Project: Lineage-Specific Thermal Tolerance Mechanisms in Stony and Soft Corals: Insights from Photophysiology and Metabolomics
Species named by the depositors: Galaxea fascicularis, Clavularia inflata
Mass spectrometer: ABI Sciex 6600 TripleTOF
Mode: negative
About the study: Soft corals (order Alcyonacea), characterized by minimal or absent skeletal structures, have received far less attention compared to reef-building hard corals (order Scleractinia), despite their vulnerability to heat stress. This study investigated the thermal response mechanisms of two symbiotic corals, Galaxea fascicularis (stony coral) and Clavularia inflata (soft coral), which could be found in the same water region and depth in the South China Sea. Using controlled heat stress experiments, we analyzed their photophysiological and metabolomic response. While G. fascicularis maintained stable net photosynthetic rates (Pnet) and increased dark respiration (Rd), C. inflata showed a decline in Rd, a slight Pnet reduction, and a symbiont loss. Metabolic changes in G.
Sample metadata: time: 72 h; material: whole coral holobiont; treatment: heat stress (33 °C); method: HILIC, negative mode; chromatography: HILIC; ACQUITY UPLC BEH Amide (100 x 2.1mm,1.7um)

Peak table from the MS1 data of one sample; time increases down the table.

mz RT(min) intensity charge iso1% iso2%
352.1847 1.04 3.0e3 - - -
476.2157 1.04 2.8e3 - - -
918.5307 1.04 2.6e3 - - -
744.4807 1.04 2.4e3 - - -
479.1976 1.05 3.4e4 1 15 109
383.2779 1.05 1.5e4 1 22 -
315.9132 1.05 1.3e4 - - -
313.9153 1.05 1.2e4 - - -
473.1505 1.05 1.2e4 - - -
434.1086 1.05 9.2e3 - - -
804.4328 1.05 9.2e3 - - -
155.0712 1.05 7.5e3 - - -
443.1642 1.05 7.4e3 - - -
158.8444 1.05 5.0e3 - - -
399.1533 1.05 4.9e3 - - -
565.2003 1.05 4.4e3 - - -
567.2035 1.05 4.4e3 - - -
401.2269 1.05 4.3e3 - - -
410.2435 1.05 3.8e3 - - -
418.1832 1.05 3.7e3 - - -
956.5463 1.05 3.5e3 - - -
387.2501 1.05 2.7e3 - - -
488.1739 1.05 2.5e3 - - -
475.1495 1.06 1.2e4 1 28 -
1036.4634 1.06 5.7e3 - - -
503.1216 1.06 3.9e3 - - -
241.0728 1.06 3.5e3 - - -
354.1818 1.06 3.1e3 - - -
520.1351 1.06 2.8e3 - - -
175.0048 1.06 2.4e3 - - -
299.2001 1.07 1.3e4 - - -
320.1514 1.07 3.1e3 - - -
993.4924 1.07 2.4e3 - - -
419.2545 1.09 2.8e4 1 17 -
867.5293 1.09 4.7e3 - - -
837.4982 1.09 4.5e3 - - -
169.8484 1.09 3.6e3 - - -
383.2058 1.10 3.1e4 1 21 -
180.8401 1.10 2.3e4 - - -
328.9293 1.10 1.6e4 - - -
330.9260 1.10 1.6e4 - - -
727.2846 1.10 7.3e3 1 42 -
477.0367 1.10 6.4e3 - - -
368.0167 1.10 6.2e3 - - -
410.8415 1.10 4.1e3 - - -
621.1870 1.10 3.2e3 - - -
619.2319 1.10 3.0e3 - - -
412.8388 1.10 2.8e3 - - -
521.1243 1.11 6.4e3 - - -
366.0182 1.11 5.9e3 - - -
835.2128 1.11 5.7e3 1 56 -
831.4690 1.11 4.5e3 - - -
519.0360 1.11 3.4e3 - - -
432.1122 1.11 3.4e3 - - -
226.8793 1.11 2.4e3 - - -
443.1591 1.12 6.6e3 - - -
619.2252 1.12 3.1e3 - - -
365.1925 1.12 2.8e3 - - -
725.2834 1.13 7.6e3 1 50 -
519.1217 1.13 6.6e3 - - -
416.1467 1.13 5.9e3 - - -
436.1059 1.13 4.7e3 - - -
822.4987 1.13 3.2e3 - - -
659.1908 1.13 2.9e3 - - -
457.1556 1.14 9.4e3 - - -
836.5024 1.14 6.4e3 - - -
911.4945 1.14 6.0e3 1 76 -
495.1036 1.14 5.1e3 - - -
445.1172 1.14 4.9e3 - - -
818.4616 1.14 3.6e3 - - -
1065.4938 1.14 2.8e3 - - -
437.1225 1.15 7.5e3 - - -
359.0450 1.15 6.5e3 - - -
357.0475 1.15 6.1e3 - - -
447.1329 1.16 1.9e4 1 20 65
245.0122 1.16 1.6e4 - - -
271.2260 1.16 7.1e3 - - -
247.1327 1.16 3.0e3 - - -
493.1051 1.16 2.7e3 - - -
269.2101 1.16 2.6e3 - - -
806.4739 1.17 9.5e3 1 50 -
719.1877 1.17 8.7e3 1 33 -
717.1885 1.17 7.2e3 - - -
251.1283 1.17 5.8e3 - - -
341.2102 1.17 4.4e3 - - -
219.1748 1.17 4.0e3 - - -
783.6152 1.17 2.4e3 - - -
417.2172 1.18 2.9e4 1 45 -
338.2385 1.18 1.4e4 - - -
221.1172 1.18 9.8e3 - - -
277.1208 1.18 7.2e3 - - -
433.1905 1.18 6.9e3 - - -
273.2215 1.18 6.8e3 - - -
371.1946 1.18 6.7e3 - - -
226.3073 1.18 5.9e3 - - -
309.0141 1.18 5.7e3 - - -
233.1172 1.18 5.3e3 - - -
439.1947 1.18 4.3e3 - - -
169.0137 1.18 4.1e3 - - -
446.2011 1.18 4.0e3 - - -
